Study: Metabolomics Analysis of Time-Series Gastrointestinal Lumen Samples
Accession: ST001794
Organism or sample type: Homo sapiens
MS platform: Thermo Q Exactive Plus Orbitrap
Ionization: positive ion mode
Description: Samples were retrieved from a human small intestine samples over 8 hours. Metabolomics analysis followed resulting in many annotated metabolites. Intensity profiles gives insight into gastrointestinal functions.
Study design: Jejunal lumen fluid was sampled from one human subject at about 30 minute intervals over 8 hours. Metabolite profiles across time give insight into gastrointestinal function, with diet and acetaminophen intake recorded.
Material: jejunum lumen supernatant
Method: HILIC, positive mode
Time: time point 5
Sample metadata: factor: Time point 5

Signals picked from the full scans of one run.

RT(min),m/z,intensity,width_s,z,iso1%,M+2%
12.55,97.969,2.0e5,21,-,-,-
12.55,198.177,1.9e5,6,-,-,-
12.55,88.112,6.4e5,2,-,-,-
12.55,84.960,5.2e5,21,-,-,-
12.58,75.100,1.0e6,3,-,-,-
12.59,141.139,5.2e5,25,-,-,-
12.59,169.170,1.8e5,90,-,-,-
12.59,214.031,6.5e5,2,-,-,-
12.59,214.145,5.3e5,4,-,-,-
12.60,139.123,1.1e6,4,-,-,-
12.61,114.092,5.7e5,7,1,6,-
12.63,118.087,1.7e6,2,-,-,-
12.64,139.123,1.1e6,3,-,-,-
12.65,122.097,9.5e5,3,-,-,-
12.65,88.112,6.4e5,14,-,-,-
12.67,88.076,2.5e6,2,-,-,-
12.68,60.045,8.0e5,2,-,-,-
12.69,111.092,1.3e6,8,-,-,-
12.70,142.004,2.1e5,12,-,-,-
12.71,118.065,2.1e6,2,-,-,-
12.71,60.045,7.7e5,4,-,-,-
12.72,75.100,1.1e6,7,-,-,-
12.73,214.145,5.6e5,15,-,-,-
12.74,90.092,2.3e6,2,-,-,-
12.75,198.177,1.8e5,3,-,-,-
12.76,116.107,6.0e5,9,-,-,-
12.77,118.065,2.4e6,2,-,-,-
12.77,90.092,2.0e6,2,-,-,-
12.78,102.128,1.4e6,4,-,-,-
12.78,114.092,6.3e5,10,-,-,-
12.79,78.042,1.9e5,10,-,-,-
12.80,90.092,2.0e6,3,-,-,-
12.80,111.092,1.4e6,5,-,-,-
12.80,198.177,2.0e5,3,-,-,-
12.80,60.045,8.6e5,4,-,-,-
12.80,214.068,1.9e5,5,-,-,-
12.81,122.097,1.0e6,9,-,-,-
12.81,83.061,5.4e5,26,-,-,-
12.82,134.118,3.3e5,93,-,-,-
12.83,111.092,1.3e6,2,-,-,-
12.84,102.128,1.4e6,14,-,-,-
12.85,114.092,5.7e5,2,-,-,-
12.85,111.092,1.2e6,2,-,-,-
12.85,139.123,1.2e6,10,-,-,-
12.85,88.112,6.2e5,5,-,-,-
12.86,90.092,1.9e6,8,-,-,-
12.88,60.045,8.2e5,2,1,5,-
12.88,118.087,1.8e6,17,-,-,-
12.91,214.030,4.8e5,9,-,-,-
12.92,60.045,7.8e5,3,-,-,-
12.93,139.123,1.2e6,3,-,-,-
12.93,114.092,5.7e5,4,-,-,-
12.93,74.094,1.8e5,3,-,-,-
12.94,88.112,6.3e5,4,-,-,-
12.94,141.139,5.1e5,37,-,-,-
12.95,83.061,5.3e5,5,-,-,-
12.96,142.004,2.1e5,9,-,-,-
12.97,118.065,2.1e6,3,-,-,-
12.97,139.123,1.1e6,4,-,-,-
12.97,95.049,5.3e5,5,-,-,-
12.98,135.102,5.6e5,25,-,-,-
12.99,122.097,1.1e6,7,-,-,-
12.99,142.004,2.2e5,3,-,-,-
13.00,83.061,5.5e5,4,-,-,-
13.01,90.092,1.4e6,5,-,-,-
13.01,75.100,1.0e6,5,-,-,-
13.01,116.107,5.8e5,18,-,-,-
13.02,77.039,2.0e6,9,-,-,-
13.02,75.100,9.1e5,2,-,-,-
13.02,214.033,7.0e5,10,-,-,-
13.03,198.177,1.8e5,3,-,-,-
13.04,95.049,5.3e5,6,1,7,-
13.04,114.092,5.9e5,9,-,-,-
13.06,111.092,1.2e6,2,-,-,-
13.06,83.061,5.5e5,3,-,-,-
13.07,60.045,8.7e5,2,-,-,-
13.07,101.079,4.3e5,2,-,-,-
13.07,100.112,2.5e5,17,-,-,-
13.08,101.079,5.1e5,28,-,-,-
13.09,111.092,1.3e6,9,-,-,-
13.09,167.155,4.9e5,104,-,-,-
13.10,139.123,1.3e6,9,-,-,-
13.10,102.128,1.2e6,5,-,-,-
13.10,142.004,1.9e5,6,-,-,-
13.10,105.045,2.1e5,21,-,-,-
13.11,77.039,1.9e6,5,-,-,-
13.11,60.045,7.9e5,2,-,-,-
13.11,88.112,6.6e5,6,-,-,-
13.12,114.092,5.9e5,3,-,-,-
13.12,198.177,2.0e5,21,-,-,-
13.13,214.149,6.4e5,5,-,-,-
13.13,95.049,5.3e5,4,-,-,-
13.13,142.004,2.1e5,18,-,-,-
13.13,75.100,9.5e5,3,-,-,-
13.16,118.087,1.5e6,10,-,-,-
13.16,102.128,1.3e6,7,-,-,-
13.17,60.045,8.1e5,3,-,-,-
13.17,114.092,5.5e5,3,-,-,-
13.17,88.076,2.5e6,2,-,-,-
13.17,77.039,1.9e6,3,-,-,-
13.17,139.123,1.0e6,2,-,-,-
13.17,214.034,6.6e5,4,-,-,-
13.17,210.198,2.0e5,91,-,-,-
13.18,83.061,6.2e5,6,-,-,-
13.20,83.061,6.2e5,1,-,-,-
13.20,116.107,4.6e5,3,-,-,-
13.21,60.045,9.6e5,3,-,-,-
13.22,135.102,5.3e5,15,1,6,-
13.22,114.092,5.3e5,5,-,-,-
13.23,88.112,5.8e5,6,-,-,-
13.23,122.097,1.2e6,2,-,-,-
13.23,214.147,6.2e5,2,-,-,-
13.24,111.092,1.3e6,5,-,-,-
13.24,139.123,1.1e6,5,-,-,-
13.25,95.049,4.6e5,3,-,-,-
13.25,214.116,2.1e5,5,-,-,-
13.26,80.948,2.7e5,23,-,-,-
13.26,142.159,1.9e5,11,-,-,-
13.26,60.045,8.8e5,2,1,4,-
13.26,83.061,6.2e5,4,-,-,-
13.27,75.100,7.5e5,2,-,-,-
13.27,116.107,5.2e5,22,-,-,-
13.27,214.144,4.6e5,3,-,-,-
13.27,79.021,3.8e5,34,-,-,-
13.29,111.092,1.1e6,2,-,-,-
13.29,139.123,9.6e5,2,-,-,-
13.29,88.112,5.3e5,2,-,-,-
13.29,214.113,2.0e5,4,-,-,-
13.29,77.039,2.0e6,14,-,-,-
13.29,90.092,7.4e5,1,-,-,-
13.29,214.034,6.6e5,7,-,-,-
13.30,60.045,9.5e5,3,-,-,-
13.31,118.066,2.4e6,2,-,-,-
13.31,214.149,6.1e5,4,-,-,-
13.31,95.049,4.9e5,3,-,-,-
13.32,88.112,5.5e5,2,-,-,-
13.32,96.081,2.0e5,21,-,-,-
13.32,118.087,1.3e6,7,-,-,-
13.32,111.092,1.2e6,2,-,-,-
13.32,90.092,7.3e5,7,-,-,-
13.34,236.999,2.4e5,98,-,-,-
13.35,60.045,8.7e5,5,-,-,-
13.35,114.092,5.9e5,7,-,-,-
13.35,80.948,3.3e5,14,-,-,-
13.35,83.061,6.5e5,5,1,6,-
13.35,139.123,1.1e6,5,-,-,-
13.35,88.112,5.6e5,3,-,-,-
13.35,214.031,5.3e5,2,-,-,-
13.36,111.092,1.2e6,7,-,-,-
13.36,214.146,6.3e5,5,1,10,-
13.36,115.123,4.9e5,10,1,6,-
13.37,214.113,1.8e5,10,-,-,-
13.37,214.071,3.0e5,5,-,-,-
13.39,122.097,1.2e6,2,-,-,-
13.40,102.128,9.7e5,4,-,-,-
13.40,139.123,9.5e5,2,-,-,-
13.40,83.061,6.5e5,2,-,-,-
13.41,214.030,5.0e5,2,-,-,-
13.41,118.066,2.1e6,2,-,-,-
13.41,60.045,8.7e5,2,-,-,-
13.41,88.112,5.1e5,2,1,5,-
13.41,198.177,2.0e5,2,-,-,-
13.42,114.092,5.4e5,26,-,-,-
13.42,100.112,2.2e5,29,-,-,-
13.43,115.123,4.0e5,5,-,-,-
13.43,95.049,5.1e5,13,-,-,-
13.43,105.045,2.0e5,27,-,-,-
13.45,214.146,6.8e5,3,-,-,-
13.45,61.040,3.2e5,6,-,-,-
13.45,84.081,2.5e5,18,-,-,-
13.45,142.004,2.2e5,9,-,-,-
13.46,90.092,4.8e5,2,-,-,-
13.46,214.037,3.1e5,3,-,-,-
13.46,214.033,6.6e5,8,-,-,-
13.46,90.977,2.0e5,55,-,-,-
13.47,139.123,9.9e5,9,1,11,-
13.47,88.112,5.2e5,16,1,6,-
13.47,214.086,2.3e6,2,-,-,-
13.48,122.097,1.4e6,11,-,-,-
13.48,83.061,7.6e5,4,-,-,-
13.49,111.092,1.2e6,5,-,-,-
13.49,118.087,1.2e6,10,-,-,-
13.49,84.081,3.1e5,4,-,-,-
13.50,60.045,9.3e5,5,-,-,-
13.50,214.145,4.3e5,5,-,-,-
13.50,102.128,8.5e5,3,-,-,-
13.50,83.061,6.3e5,1,1,4,-
13.50,115.123,4.0e5,10,-,-,-
13.55,95.049,4.5e5,2,-,-,-
13.55,77.039,2.0e6,9,-,-,-
13.56,102.128,8.3e5,2,-,-,-
13.56,83.061,6.9e5,3,1,4,-
13.56,214.036,4.0e5,2,-,-,-
13.56,196.174,2.7e5,2,-,-,-
13.58,139.123,8.5e5,6,-,-,-
13.58,75.100,6.9e5,4,-,-,-
13.58,214.148,6.4e5,7,1,13,-
13.58,198.177,2.0e5,2,-,-,-
13.58,78.042,1.9e5,16,-,-,-
13.58,111.092,1.1e6,4,-,-,-
13.61,214.145,4.5e5,2,-,-,-
13.62,80.948,3.8e5,8,-,-,-
13.62,72.081,1.5e6,3,-,-,-
13.62,102.128,8.4e5,3,-,-,-
13.62,83.061,6.6e5,3,-,-,-
13.63,111.092,1.0e6,2,-,-,-
13.64,77.039,1.7e6,3,1,9,-
13.64,214.035,5.4e5,3,-,-,-
13.65,198.177,1.9e5,3,-,-,-
13.65,83.061,7.3e5,2,-,-,-
13.66,122.097,1.5e6,4,-,-,-
13.66,92.037,2.1e5,5,-,-,-
13.66,118.087,9.4e5,2,-,-,-
13.66,84.081,3.5e5,8,-,-,-
13.66,111.092,1.0e6,7,-,-,-
13.67,113.108,1.3e6,2,-,-,-
13.67,139.123,7.6e5,1,-,-,-
13.68,214.150,4.7e5,2,-,-,-
13.68,95.049,4.3e5,2,-,-,-
13.68,142.004,2.0e5,14,-,-,-
13.69,60.045,1.0e6,11,-,-,-
13.69,83.061,6.4e5,2,-,-,-
13.69,135.102,5.2e5,16,-,-,-
13.69,196.174,2.6e5,3,-,-,-
13.69,72.081,1.3e6,2,-,-,-
13.69,84.081,4.2e5,6,-,-,-
13.70,118.087,9.2e5,3,-,-,-
13.72,139.123,7.4e5,3,-,-,-
13.72,95.049,4.7e5,4,-,-,-
13.72,214.035,4.0e5,2,-,-,-
13.73,214.032,6.7e5,13,-,-,-
13.73,77.039,1.9e6,1,-,-,-
13.74,214.146,5.3e5,2,-,-,-
13.75,111.092,9.4e5,1,-,-,-
13.75,118.087,8.6e5,2,-,-,-
13.76,77.039,1.9e6,4,-,-,-
13.76,80.948,3.9e5,8,-,-,-
13.76,196.174,2.9e5,2,-,-,-
13.78,214.145,5.7e5,2,-,-,-
13.78,95.049,4.2e5,4,-,-,-
13.78,111.092,9.4e5,3,-,-,-
13.79,122.097,1.5e6,8,-,-,-
13.79,102.128,8.1e5,11,-,-,-
13.79,214.149,6.7e5,3,-,-,-
13.79,115.123,3.7e5,10,-,-,-
13.79,118.087,7.7e5,4,-,-,-
13.79,214.035,5.1e5,2,-,-,-
13.79,60.045,1.1e6,5,1,6,-
13.80,83.061,7.3e5,3,-,-,-
13.80,139.123,7.5e5,2,-,-,-
13.80,383.401,2.0e5,3,1,15,-
13.81,118.066,2.3e6,1,-,-,-
13.81,214.113,1.8e5,15,-,-,-
13.81,84.081,4.9e5,1,-,-,-
13.81,115.123,3.4e5,7,-,-,-
13.81,141.959,2.0e5,2,-,-,-
13.82,60.045,1.2e6,14,-,-,-
13.82,163.133,1.0e6,85,-,-,-
13.82,214.151,3.9e5,1,-,-,-
13.82,61.040,2.9e5,27,-,-,-
13.83,111.092,9.1e5,4,-,-,-
13.83,75.100,4.7e5,3,-,-,-
13.83,142.004,1.9e5,3,-,-,-
13.83,139.123,6.6e5,2,-,-,-
13.84,122.097,1.5e6,2,-,-,-
13.87,118.086,7.4e5,2,-,-,-
13.87,139.123,5.7e5,2,-,-,-
13.87,214.036,3.5e5,1,-,-,-
13.87,102.128,7.0e5,4,-,-,-
13.88,197.168,2.0e5,1,-,-,-
13.88,77.039,2.0e6,4,-,-,-
13.89,122.097,1.4e6,2,-,-,-
13.90,84.081,6.9e5,4,-,-,-
13.90,111.092,8.1e5,1,-,-,-
13.90,80.948,3.9e5,5,-,-,-
13.92,139.123,6.0e5,17,-,-,-
13.92,214.144,4.2e5,2,-,-,-
13.92,72.081,8.6e5,6,-,-,-
13.92,135.102,5.6e5,14,-,-,-
13.93,196.174,2.8e5,4,-,-,-
13.95,101.080,4.1e5,2,-,-,-
13.96,118.087,6.3e5,16,-,-,-
13.96,115.123,3.3e5,4,-,-,-
13.96,142.004,2.0e5,7,-,-,-
13.97,102.128,5.8e5,1,-,-,-
13.97,114.092,4.7e5,36,-,-,-
13.97,113.108,8.6e5,2,-,-,-
13.97,118.087,6.2e5,2,-,-,-
13.98,214.150,4.5e5,2,-,-,-
13.98,77.039,1.9e6,3,1,9,-
13.98,84.081,7.3e5,3,-,-,-
13.98,163.133,9.5e5,3,-,-,-
13.99,102.128,6.6e5,9,-,-,-
13.99,84.081,6.6e5,1,-,-,-
14.00,113.108,8.3e5,2,-,-,-
14.02,72.081,7.4e5,2,-,-,-
14.02,84.081,8.7e5,2,-,-,-
14.02,122.097,1.5e6,10,-,-,-
14.03,111.092,8.4e5,1,-,-,-
14.03,80.948,4.2e5,8,-,-,-
14.04,83.061,8.3e5,8,-,-,-
14.04,142.004,2.1e5,7,-,-,-
14.04,72.081,6.6e5,3,-,-,-
14.04,88.112,3.7e5,27,-,-,-
14.05,113.108,8.2e5,2,-,-,-
14.05,77.039,2.0e6,6,1,7,-
14.05,80.948,3.7e5,1,-,-,-
14.05,198.177,1.8e5,4,-,-,-
14.06,163.133,1.0e6,4,-,-,-
14.06,84.081,9.0e5,3,-,-,-
14.06,214.144,4.7e5,3,-,-,-
14.07,113.108,7.0e5,2,-,-,-
14.08,101.079,5.7e5,7,-,-,-
14.08,80.948,4.1e5,5,-,-,-
14.08,111.092,7.4e5,4,-,-,-
14.08,115.123,2.9e5,7,-,-,-
14.08,383.400,1.8e5,5,-,-,-
14.09,214.034,6.4e5,3,-,-,-
14.09,197.168,1.9e5,1,-,-,-
14.09,72.081,6.3e5,2,-,-,-
14.11,198.177,1.8e5,6,-,-,-
14.11,77.039,1.9e6,3,-,-,-
14.11,113.108,6.7e5,2,-,-,-
14.11,214.109,2.9e5,2,-,-,-
14.12,214.030,4.7e5,3,-,-,-
14.13,83.061,9.0e5,6,-,-,-
14.14,197.168,2.2e5,1,-,-,-
14.14,142.004,2.1e5,17,-,-,-
14.15,84.081,1.1e6,4,-,-,-
14.15,83.061,8.2e5,1,-,-,-
14.15,214.067,2.1e5,1,-,-,-
14.16,214.149,6.1e5,1,-,-,-
14.16,95.049,4.8e5,15,-,-,-
14.16,214.035,5.6e5,3,-,-,-
14.16,75.100,3.9e5,4,-,-,-
14.16,111.092,6.5e5,3,-,-,-
14.16,102.128,5.6e5,2,-,-,-
14.16,72.081,5.4e5,1,-,-,-
14.17,80.948,4.2e5,4,-,-,-
14.18,84.081,1.1e6,1,-,-,-
14.18,102.128,5.7e5,2,-,-,-
14.18,72.081,5.2e5,2,-,-,-
14.19,60.045,1.6e6,19,-,-,-
14.19,83.061,9.7e5,2,1,6,-
14.20,84.081,1.4e6,2,-,-,-
14.20,101.079,5.1e5,1,-,-,-
14.21,214.151,3.6e5,3,-,-,-
14.21,92.037,3.4e5,11,-,-,-
14.21,107.071,1.9e5,17,-,-,-
14.22,113.108,5.6e5,2,-,-,-
14.22,111.092,6.6e5,4,-,-,-
14.22,101.079,5.4e5,3,-,-,-
14.22,102.128,5.2e5,1,-,-,-
14.24,102.128,5.6e5,7,-,-,-
14.24,214.081,1.2e6,5,-,-,-
14.24,198.177,2.5e5,2,-,-,-
14.25,214.150,5.3e5,2,-,-,-
14.26,113.108,5.4e5,5,-,-,-
14.26,139.123,3.9e5,14,-,-,-
14.27,214.036,4.1e5,3,-,-,-
14.28,83.061,9.6e5,4,-,-,-
14.28,163.133,1.0e6,14,-,-,-
14.28,111.092,5.6e5,2,-,-,-
14.28,214.145,5.3e5,3,1,13,-
14.29,77.039,2.1e6,11,-,-,-
14.30,197.168,2.5e5,1,-,-,-
14.31,101.079,5.3e5,1,-,-,-
14.31,83.061,9.9e5,3,-,-,-
14.32,113.108,4.8e5,8,-,-,-
14.33,122.097,1.6e6,8,-,-,-
14.34,75.100,4.4e5,12,-,-,-
14.34,92.037,4.2e5,2,-,-,-
14.35,214.032,7.1e5,11,-,-,-
14.35,135.102,6.5e5,21,1,5,-
14.35,214.145,5.9e5,1,-,-,-
14.35,197.168,2.0e5,1,-,-,-
14.35,102.128,5.2e5,2,-,-,-
14.36,84.081,1.5e6,12,-,-,-
14.36,214.150,5.8e5,3,-,-,-
14.37,214.034,6.1e5,2,-,-,-
14.38,198.177,1.9e5,3,-,-,-
14.38,111.092,6.2e5,5,-,-,-
14.38,102.128,5.4e5,1,-,-,-
14.40,83.061,9.3e5,2,-,-,-
14.41,95.049,4.3e5,8,-,-,-
14.42,77.039,2.1e6,7,1,7,-
14.42,214.148,6.8e5,7,1,11,-
14.42,102.128,5.4e5,4,-,-,-
14.42,80.948,3.4e5,14,-,-,-
14.42,114.092,4.4e5,3,-,-,-
14.43,84.081,1.1e6,2,-,-,-
14.43,101.079,6.1e5,4,-,-,-
14.43,142.004,2.0e5,1,-,-,-
14.43,214.035,6.4e5,1,-,-,-
14.45,214.030,5.1e5,5,-,-,-
14.45,115.123,2.9e5,43,-,-,-
14.45,119.069,2.8e5,3,-,-,-
14.45,83.061,7.6e5,5,-,-,-
14.46,84.081,8.9e5,5,-,-,-
14.46,72.081,3.4e5,20,-,-,-
